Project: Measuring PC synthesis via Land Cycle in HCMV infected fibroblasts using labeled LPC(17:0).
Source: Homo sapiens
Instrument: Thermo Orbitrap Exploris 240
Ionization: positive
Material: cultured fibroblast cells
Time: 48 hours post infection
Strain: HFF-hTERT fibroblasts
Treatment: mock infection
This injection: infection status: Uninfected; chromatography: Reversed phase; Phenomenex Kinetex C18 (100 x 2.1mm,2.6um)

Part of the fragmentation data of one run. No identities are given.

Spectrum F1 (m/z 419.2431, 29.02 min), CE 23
185.808; 100 / 410.249; 92 / 67.017; 92 / 133.966; 89

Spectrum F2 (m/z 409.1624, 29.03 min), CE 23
409.163; 100 / 79.905; 38 / 252.084; 33 / 128.893; 33 / 171.998; 30 /
79.037; 30 / 208.802; 29

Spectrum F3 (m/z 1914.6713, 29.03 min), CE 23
164.590; 100 / 1494.788; 100 / 296.471; 98 / 392.473; 93 / 161.742; 89 /
452.758; 89 / 153.461; 84 / 439.807; 80

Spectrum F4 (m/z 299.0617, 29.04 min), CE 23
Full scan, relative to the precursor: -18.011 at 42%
299.062; 100 / 76.914; 94 / 75.075; 93 / 180.033; 87 / 57.957; 79 /
103.991; 79

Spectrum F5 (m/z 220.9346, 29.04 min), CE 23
90.977; 100 / 148.904; 18

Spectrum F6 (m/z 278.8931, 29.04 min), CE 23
80.948; 100 / 60.550; 68 / 57.444; 63 / 173.516; 63 / 76.213; 60 /
50.597; 60

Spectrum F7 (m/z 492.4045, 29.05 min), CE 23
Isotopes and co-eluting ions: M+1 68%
300.225; 100 / 377.693; 94 / 152.977; 93 / 430.769; 92 / 446.100; 87 /
59.901; 78

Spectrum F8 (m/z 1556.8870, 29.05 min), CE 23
202.089; 100 / 666.166; 65 / 1136.844; 57 / 679.934; 52

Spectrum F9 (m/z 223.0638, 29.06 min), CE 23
223.064; 100 / 58.916; 16 / 137.033; 15 / 167.038; 15 / 185.920; 15 /
94.900; 14 / 108.115; 13

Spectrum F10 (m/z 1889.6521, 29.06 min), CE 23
184.535; 100 / 679.079; 96 / 355.152; 86 / 1124.049; 83 / 378.449; 81

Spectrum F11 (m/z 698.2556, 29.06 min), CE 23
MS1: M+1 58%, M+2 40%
111.927; 100 / 176.134; 95 / 263.209; 85 / 203.069; 79

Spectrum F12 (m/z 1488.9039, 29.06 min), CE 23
1104.050; 100 / 1410.319; 94 / 542.649; 93 / 227.026; 90 / 1072.860; 89 /
249.074; 73

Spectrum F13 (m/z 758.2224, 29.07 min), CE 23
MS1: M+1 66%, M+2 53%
299.062; 100 / 429.088; 59 / 503.107; 51 / 355.070; 44 / 415.037; 42 /
281.051; 32 / 359.029; 29 / 239.095; 26 / 221.085; 15 / 149.045; 13 /
167.056; 11 / 295.104; 10 / 341.018; 9 / 225.044; 7 / 202.089; 6 /
207.032; 5 / 536.683; 5 / 603.714; 4 / 683.611; 4 / 114.054; 4

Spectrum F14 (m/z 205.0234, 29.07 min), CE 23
205.023; 100 / 88.978; 24 / 74.923; 12 / 99.070; 9 / 180.179; 8

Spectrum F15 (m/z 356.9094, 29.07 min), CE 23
165.195; 100 / 58.949; 76 / 83.991; 70

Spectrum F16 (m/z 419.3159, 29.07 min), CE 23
323.987; 100 / 250.926; 89 / 334.160; 80 / 70.953; 80 / 185.093; 78

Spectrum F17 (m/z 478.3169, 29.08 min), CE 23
214.113; 100 / 275.191; 94 / 152.183; 89 / 299.833; 78 / 312.693; 75

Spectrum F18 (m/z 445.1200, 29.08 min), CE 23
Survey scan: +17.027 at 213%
359.027; 100 / 106.027; 52 / 215.064; 48 / 201.997; 48 / 147.837; 43 /
162.808; 41 / 201.905; 40

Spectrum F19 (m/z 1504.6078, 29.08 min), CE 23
202.089; 100 / 823.646; 83 / 567.549; 72 / 1209.091; 71 / 176.225; 63 /
316.864; 60 / 373.295; 56

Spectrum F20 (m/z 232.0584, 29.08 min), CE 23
232.058; 100 / 184.533; 23 / 88.602; 22 / 89.530; 20 / 71.791; 19 /
132.803; 18 / 101.990; 18 / 55.896; 17 / 56.227; 17 / 102.355; 17

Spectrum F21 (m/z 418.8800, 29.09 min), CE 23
76.060; 100 / 284.704; 98 / 278.743; 93 / 66.005; 87 / 377.091; 83 /
90.879; 80

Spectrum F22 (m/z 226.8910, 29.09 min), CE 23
88.952; 100 / 166.640; 85 / 74.152; 81 / 202.909; 80 / 62.068; 78 /
105.387; 78 / 52.814; 72 / 171.492; 72 / 53.846; 68 / 147.352; 68 /
107.336; 67 / 77.442; 67 / 161.793; 64 / 147.736; 62 / 144.334; 61

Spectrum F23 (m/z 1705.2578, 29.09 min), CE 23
202.089; 100 / 1299.767; 74 / 252.297; 70 / 348.046; 70 / 419.827; 68 /
192.946; 67 / 534.848; 67 / 828.268; 66 / 1145.237; 66 / 539.812; 64 /
220.487; 60 / 339.169; 60 / 174.488; 59 / 370.317; 59 / 600.186; 58 /
499.985; 57 / 366.264; 57 / 203.671; 56

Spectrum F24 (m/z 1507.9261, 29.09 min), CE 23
400.398; 100 / 599.358; 92 / 679.089; 91 / 202.126; 88 / 825.200; 85 /
167.634; 76

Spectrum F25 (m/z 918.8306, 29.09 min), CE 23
898.205; 100 / 137.907; 90 / 263.872; 85 / 370.258; 84 / 113.131; 82 /
528.897; 82 / 352.194; 81 / 352.079; 75

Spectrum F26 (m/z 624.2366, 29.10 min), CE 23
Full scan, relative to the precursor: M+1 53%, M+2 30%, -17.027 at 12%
239.095; 100 / 97.643; 64 / 178.399; 60 / 150.986; 59 / 135.659; 58 /
159.628; 58 / 158.655; 58 / 77.584; 56 / 156.750; 56 / 66.423; 53 /
72.584; 50 / 80.607; 49

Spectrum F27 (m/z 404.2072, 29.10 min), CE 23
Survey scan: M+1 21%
170.043; 100 / 307.986; 97 / 60.070; 92 / 234.777; 88 / 243.291; 87

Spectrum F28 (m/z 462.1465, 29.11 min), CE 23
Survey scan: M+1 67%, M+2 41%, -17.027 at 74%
63.967; 100 / 272.322; 89 / 52.992; 85 / 138.907; 84

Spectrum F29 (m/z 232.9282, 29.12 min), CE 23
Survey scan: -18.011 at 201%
202.089; 100 / 55.943; 51

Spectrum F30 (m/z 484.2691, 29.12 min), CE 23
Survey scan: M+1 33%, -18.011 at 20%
484.274; 100 / 323.779; 77 / 305.234; 76 / 150.836; 75 / 159.144; 73
